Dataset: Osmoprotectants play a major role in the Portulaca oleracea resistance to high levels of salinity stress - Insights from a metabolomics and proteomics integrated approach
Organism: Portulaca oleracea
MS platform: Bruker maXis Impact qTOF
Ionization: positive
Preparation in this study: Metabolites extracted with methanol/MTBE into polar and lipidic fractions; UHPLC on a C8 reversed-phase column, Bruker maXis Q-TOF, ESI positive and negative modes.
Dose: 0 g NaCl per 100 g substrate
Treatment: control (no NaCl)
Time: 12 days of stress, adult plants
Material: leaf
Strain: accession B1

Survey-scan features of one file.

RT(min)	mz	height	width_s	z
1.21	742.473	6.5e3	3	1
1.22	745.413	5.9e3	5	1
1.22	353.269	4.0e3	4	1
1.22	553.277	3.9e3	4	1
1.22	761.387	2.6e3	5	1
1.22	793.414	2.5e3	4	1
1.22	307.226	2.4e3	3	-
1.23	772.483	7.7e3	4	1
1.23	285.335	3.6e3	4	-
1.23	740.458	3.0e3	5	1
1.24	1018.812	2.8e3	3	-
1.29	409.274	5.8e3	6	1
1.33	717.419	2.3e3	4	1
1.37	565.405	3.2e3	5	1
1.38	601.423	2.2e4	9	1
1.38	583.415	6.8e3	8	-
1.38	312.363	5.0e3	4	-
1.40	584.420	3.7e3	9	1
1.40	743.436	3.0e3	4	1
1.41	639.382	2.4e3	9	-
1.43	623.407	2.2e3	10	1
1.44	600.418	2.4e4	9	-
1.50	510.356	2.8e3	7	1
1.53	824.552	3.9e3	5	1
1.53	829.505	3.7e3	6	1
1.56	329.172	2.5e3	59	-
1.57	382.304	3.3e3	4	-
1.58	786.491	3.3e3	4	1
1.58	518.369	5.4e4	4	1
1.58	441.322	2.3e4	4	1
1.58	501.342	1.3e4	4	1
1.58	813.513	4.1e3	5	1
1.59	381.300	1.3e4	4	-
1.59	523.324	1.2e4	4	1
1.59	539.298	8.2e3	4	1
1.61	353.267	3.5e3	4	1
1.63	304.261	3.1e3	4	-
1.64	600.418	2.4e4	9	-
1.65	601.425	3.7e4	8	1
1.67	811.497	3.5e3	5	1
1.67	806.542	3.5e3	5	1
1.68	762.492	4.5e3	5	1
1.68	955.569	2.2e3	5	1
1.68	934.640	3.3e3	4	1
1.69	1521.973	3.2e3	2	-
1.70	489.806	4.0e3	2	-
1.70	471.795	3.9e3	1	-
1.70	856.524	2.2e3	4	1
1.71	804.538	2.6e3	6	1
1.72	321.206	3.9e3	4	-
1.72	639.382	3.6e3	6	1
1.77	288.921	3.3e3	60	-
1.81	909.538	4.5e3	5	1
1.88	310.311	3.2e3	5	1
1.89	381.298	3.9e3	6	1
1.92	439.342	2.3e3	6	-
1.92	939.548	6.7e3	5	1
1.94	584.423	4.3e3	8	-
1.94	294.938	3.8e3	58	-
1.95	585.429	5.6e3	7	1
1.95	586.359	2.4e3	55	-
1.97	710.475	3.2e3	6	1
1.98	740.523	2.3e3	6	1
2.02	413.267	2.2e4	5	1
2.02	429.241	1.4e4	6	1
2.02	834.539	5.8e3	5	1
2.04	391.285	2.7e4	5	1
2.04	760.512	3.5e3	5	1
2.05	743.486	2.7e3	6	1
2.06	1027.556	5.0e3	6	1
2.07	1079.521	2.3e3	6	1
2.07	775.535	2.2e3	5	-
2.07	463.378	3.9e3	6	1
2.09	959.571	3.4e5	5	1
2.09	954.616	2.5e5	4	1
2.09	975.544	4.3e4	5	1
2.09	1095.544	3.3e3	6	1
2.10	860.555	2.2e3	6	1
2.12	850.544	4.5e3	5	1
2.12	833.518	3.1e3	5	1
2.18	712.491	5.0e3	6	1
2.19	585.356	5.5e3	21	-
2.22	745.501	2.4e3	7	1
2.23	762.528	2.9e3	7	-
2.24	377.302	3.1e3	6	-
2.25	294.938	2.6e3	19	-
2.26	338.343	1.3e5	5	1
2.26	360.324	2.3e4	6	1
2.26	321.315	6.3e3	5	-
2.27	376.298	9.5e3	6	-
2.28	288.922	2.8e3	21	-
2.32	551.426	4.5e4	7	1
2.32	977.561	2.9e3	6	1
2.33	956.631	2.0e4	6	1
2.33	460.364	6.7e3	5	1
2.33	383.316	2.3e3	6	-
2.33	459.363	2.3e3	8	-
2.34	568.429	4.6e4	10	1
2.34	961.587	2.4e4	5	1
2.37	457.268	2.1e3	7	1
2.37	569.382	3.8e3	21	1
2.38	852.560	3.4e3	6	1
2.38	835.534	2.3e3	6	1
2.39	309.279	4.6e3	5	1
2.40	736.492	6.1e3	6	1
2.40	441.299	2.4e3	13	-
2.42	419.317	3.4e3	13	-
2.44	778.539	8.7e4	6	1
2.45	688.491	3.7e3	7	1
2.46	801.528	3.2e3	10	1
2.47	813.493	8.0e4	8	1
2.47	714.507	7.8e3	7	-
2.47	925.534	3.9e3	6	1
2.47	866.509	3.4e3	7	1
2.48	816.497	6.8e3	9	-
2.49	800.526	1.2e4	8	-
2.50	812.557	1.0e4	6	1
2.50	715.511	3.5e3	7	-
2.51	1572.049	2.8e4	5	1
2.51	817.504	3.2e3	9	-
2.51	793.275	3.1e3	5	1
2.51	463.379	2.4e3	8	1
2.52	792.565	8.0e5	5	1
2.52	797.519	3.5e5	7	1
2.52	613.484	5.7e4	6	1
2.52	815.496	1.8e4	9	-
2.52	775.536	1.2e4	5	1
2.52	335.259	7.3e3	6	1
2.52	865.505	5.7e3	7	-
2.52	1567.094	5.3e3	4	1
2.52	933.493	3.2e3	7	-
2.52	1588.023	2.9e3	5	1
2.52	595.472	2.6e3	6	1
2.53	445.369	4.1e4	6	1
2.53	721.502	1.2e4	6	1
2.53	738.530	9.0e3	6	1
2.54	549.489	1.2e4	6	1
2.54	307.300	2.8e3	6	1
2.56	485.361	8.9e3	4	1
2.56	743.484	4.1e3	6	1
2.57	501.335	3.8e3	6	1
2.59	932.631	1.9e4	6	1
2.59	838.573	3.4e3	6	-
2.60	937.587	2.4e4	5	1
2.60	716.567	2.4e3	5	-
2.61	415.357	3.7e3	7	-
2.61	953.561	3.2e3	5	1
2.62	764.545	2.7e3	7	1
2.62	575.504	2.7e3	7	1
2.62	747.517	2.3e3	8	1
2.63	754.537	2.6e3	7	-
2.66	963.602	1.1e4	7	1
2.66	958.647	7.6e3	7	1
2.67	395.368	3.3e3	15	-
2.67	586.359	2.5e3	13	-
2.68	613.387	3.8e3	7	-
2.68	285.279	2.2e3	8	-
2.69	597.413	5.5e3	7	1
2.70	568.429	3.4e4	7	1
2.71	601.387	8.5e3	6	1
2.72	585.413	1.1e4	7	1
2.72	383.368	8.1e3	7	1
2.72	738.508	1.5e4	6	1
2.72	580.458	3.0e3	7	-
2.73	690.508	3.3e3	8	1
2.76	551.504	9.2e3	7	1
2.77	780.555	1.5e5	7	1
2.77	802.539	8.5e3	11	1
2.77	723.518	7.9e3	7	1
2.77	745.500	3.9e3	6	1
2.77	469.330	2.6e3	21	-
2.77	1194.821	4.7e3	6	1
2.78	740.544	6.7e3	7	1
2.81	311.295	3.9e3	6	-
2.82	818.512	3.3e3	10	-
2.83	716.521	3.8e3	18	1
2.84	445.369	7.5e3	10	-
2.85	615.499	8.8e3	6	1
2.86	766.560	4.7e3	7	1
2.87	799.535	1.1e5	7	1
2.87	794.579	8.9e4	6	1
2.87	815.508	4.3e4	7	1
2.87	749.534	4.1e3	7	1
2.87	577.520	3.4e3	7	-
2.87	446.373	2.9e3	10	-
2.87	867.521	2.2e3	6	1
2.92	617.406	4.6e3	7	-
2.93	397.384	6.4e4	7	1
2.93	615.403	2.8e4	8	-
2.93	667.416	2.6e3	7	-
2.94	599.430	5.6e4	7	1
2.94	594.474	2.1e4	7	1
2.94	939.603	1.9e4	6	1
2.94	1175.869	1.0e4	5	1
2.94	955.576	2.5e3	6	1
2.95	934.648	1.3e4	7	1
2.96	616.407	1.2e4	8	-
2.96	1045.806	3.6e3	5	1
2.98	487.342	2.5e3	7	-
3.02	915.742	5.3e3	5	1
3.02	485.340	1.8e4	7	1
3.02	447.382	2.6e3	19	-
3.03	429.374	8.1e4	7	1
3.03	469.366	3.2e4	7	1
3.05	714.508	1.7e4	8	1
3.07	736.489	2.7e3	8	1
3.08	445.368	7.5e3	10	1
3.10	779.540	5.5e3	8	-
3.10	914.511	3.0e3	6	1
3.10	794.510	2.3e3	10	-
3.11	756.555	2.1e5	8	1
3.11	846.524	2.4e3	7	1
3.11	465.350	2.4e3	12	1
3.11	449.377	2.2e3	13	-
3.12	740.523	1.4e4	8	1
3.12	485.304	4.2e3	7	1
3.12	762.505	2.3e3	7	1
3.12	778.537	1.1e4	8	-
3.12	453.335	7.0e3	7	-
3.13	431.353	9.6e4	7	1
3.13	469.314	4.1e3	5	1
3.14	501.335	2.4e3	11	-
3.15	601.445	3.5e3	7	1
3.15	617.419	2.3e3	8	-
3.18	451.357	4.3e3	7	1
3.18	692.523	2.3e3	9	1
3.19	409.383	2.6e3	13	-
3.20	783.574	1.0e5	10	1
3.20	804.552	1.1e4	11	1
3.20	981.591	2.6e3	8	-
3.21	965.618	2.1e4	7	1
3.22	960.662	1.5e4	8	1
3.22	770.578	6.8e3	7	1
3.22	405.373	2.5e3	13	-
3.22	872.540	2.4e3	10	1
3.22	782.571	2.2e5	9	-
3.22	791.508	6.0e3	7	1
3.22	940.527	2.9e3	9	-
3.23	775.534	1.1e4	7	1
3.23	490.474	7.8e3	7	1
3.23	788.625	2.8e3	8	-
3.23	805.609	2.3e3	8	1
3.24	810.606	2.7e3	8	1
3.26	819.527	4.5e3	9	1
3.26	789.628	2.1e3	7	1
3.28	801.549	3.7e4	9	1
3.28	817.523	1.6e4	9	-
3.28	617.514	2.3e3	8	1
3.29	796.594	2.3e4	8	1
3.29	910.647	7.1e3	7	1
3.30	443.410	3.8e3	7	-
3.31	915.602	1.1e4	7	1
3.31	818.526	8.8e3	10	-
3.31	465.392	4.7e3	7	1
3.31	481.366	2.2e3	7	1
3.39	732.555	2.1e3	11	1
3.41	937.666	4.2e3	8	-
3.44	936.663	6.1e3	8	-
3.45	941.618	1.2e4	8	1
3.49	416.365	1.5e4	8	-
3.50	417.372	8.6e3	8	1
3.50	454.322	7.4e3	8	1
3.50	415.358	6.5e3	9	-
3.50	429.373	5.6e3	10	-
3.51	716.523	2.2e4	8	1
3.51	738.505	3.3e3	9	1
3.51	438.347	3.1e3	7	-
3.55	635.464	3.6e3	8	1
3.56	630.510	3.3e3	8	-
3.56	651.439	5.2e3	8	1
3.56	916.526	3.4e3	9	1
3.57	758.571	1.9e5	9	1
3.57	780.553	1.3e4	9	1
3.58	848.539	2.8e3	9	-
3.65	742.539	7.8e3	8	1
3.67	962.679	6.2e3	9	1
3.68	967.634	1.1e4	10	1
3.69	787.595	4.3e3	10	1
3.70	806.568	9.0e3	9	1
3.70	772.594	4.2e3	8	1
3.70	942.544	3.0e3	9	1
3.71	784.587	1.6e5	10	1
3.71	777.549	9.0e3	8	1
3.71	793.524	4.2e3	9	1
3.84	803.565	1.4e4	8	1
3.84	819.539	5.7e3	8	1
3.84	946.482	2.9e3	8	1
3.86	907.522	6.6e4	7	1
3.86	906.514	3.2e4	2	-
3.86	798.610	8.7e3	8	1
3.86	471.795	2.7e3	3	-
3.86	905.510	2.5e3	3	-
3.86	489.806	2.5e3	4	-
3.87	929.505	9.8e3	8	1
3.87	945.479	3.6e3	8	-
3.89	421.402	2.9e3	8	-
3.92	381.410	2.4e3	9	-
3.94	501.335	2.4e3	10	1
3.98	468.337	1.9e4	10	-
3.98	445.369	1.7e4	9	-
3.98	772.586	4.0e3	12	-
3.99	485.360	3.6e3	10	1
3.99	447.378	2.6e3	5	-
3.99	897.712	2.4e3	10	1
4.00	431.389	1.3e5	8	1
4.00	469.342	1.3e4	10	1
4.00	452.363	1.0e4	9	-
4.00	453.369	8.4e3	9	1
4.00	881.737	6.9e3	8	1
4.01	429.374	7.0e4	9	-
4.01	430.380	6.3e4	10	-
4.01	446.372	5.8e3	9	-
4.03	734.570	2.5e3	9	1
4.05	803.565	8.9e3	9	-
4.06	838.638	1.2e4	9	1
4.06	819.539	3.9e3	6	1
4.09	816.657	9.4e3	10	1
4.10	943.634	2.7e3	9	1
4.10	740.522	2.5e3	8	-
4.11	653.455	7.5e3	7	1
4.11	637.480	5.9e3	8	1
4.11	718.539	1.2e4	9	1
4.11	518.505	8.3e3	9	1
4.11	632.525	6.4e3	9	1
4.11	854.613	3.2e3	7	-
4.15	763.596	5.8e3	11	1
4.16	918.542	4.1e3	10	-
4.16	850.555	3.3e3	10	-
4.16	760.587	2.5e5	9	1
4.16	798.542	3.2e3	10	-
4.17	782.568	1.4e4	10	1
4.19	493.424	2.6e3	8	-
4.20	413.267	8.8e3	594	-
4.20	919.547	2.4e3	10	-
4.26	964.695	3.1e3	9	-
4.27	969.650	4.8e3	9	1
4.32	775.613	2.4e3	9	1
4.34	786.602	1.3e5	14	1
4.34	779.565	7.9e3	9	1
4.34	795.539	3.9e3	9	1
4.35	808.584	6.9e3	16	1
4.35	774.610	3.9e3	9	-
4.35	944.558	3.2e3	11	-
4.36	744.555	5.2e3	11	-
4.39	745.559	3.0e3	10	-
4.46	310.913	2.2e3	30	-
4.48	445.369	3.2e3	11	-
4.51	805.582	7.1e3	15	1
4.51	800.625	5.0e3	13	-
4.51	821.556	3.7e3	14	1
4.56	533.412	2.8e3	9	1
4.58	663.455	4.7e4	9	1
4.58	680.482	2.0e4	9	1
4.58	701.410	1.1e4	9	1
4.59	685.436	8.0e3	9	1
4.59	852.655	2.8e3	10	-
4.60	801.629	2.2e3	15	-
4.64	774.602	4.2e3	10	-
4.65	613.481	1.5e4	9	1
4.65	591.499	3.4e3	9	-
4.66	629.455	1.7e4	9	1
4.67	608.526	1.3e4	9	1
4.75	634.541	6.9e3	10	1
4.76	639.496	7.3e3	10	1
4.77	463.413	3.4e3	9	1
4.78	423.420	4.5e3	9	1
4.79	441.431	2.2e3	9	1
4.80	445.368	2.4e3	11	-
4.81	655.470	8.9e3	10	1
4.85	427.394	4.4e3	12	1
4.88	812.616	2.3e3	11	-
4.92	429.374	7.3e3	20	1
4.95	853.575	2.5e3	13	-
4.95	920.558	5.6e3	12	1
4.96	800.557	4.9e3	10	-
4.98	762.603	4.7e5	11	1
4.98	852.571	5.2e3	11	-
4.99	784.584	2.2e4	12	1
5.02	801.561	2.5e3	12	-
5.05	383.368	4.2e3	10	-
5.07	746.571	2.8e3	9	-
5.08	844.688	1.8e4	9	1
5.09	882.644	5.3e3	11	1
5.10	866.670	2.3e4	10	1
5.14	810.599	3.9e3	13	1
5.17	788.618	6.3e4	11	1
5.24	427.394	4.2e3	11	1
5.25	409.383	3.3e3	18	-
5.34	631.471	1.4e4	10	1
5.35	288.922	3.5e3	482	-
5.35	465.350	3.0e3	11	1
5.35	615.497	1.8e4	9	1
5.35	449.376	3.9e3	11	1
5.35	575.504	2.4e3	7	1
5.36	610.542	1.3e4	10	1
5.36	807.597	4.5e3	10	1
5.36	444.421	3.8e3	11	1
5.36	313.274	3.4e3	10	-
5.36	337.274	3.1e3	6	1
5.36	489.807	2.2e3	5	-
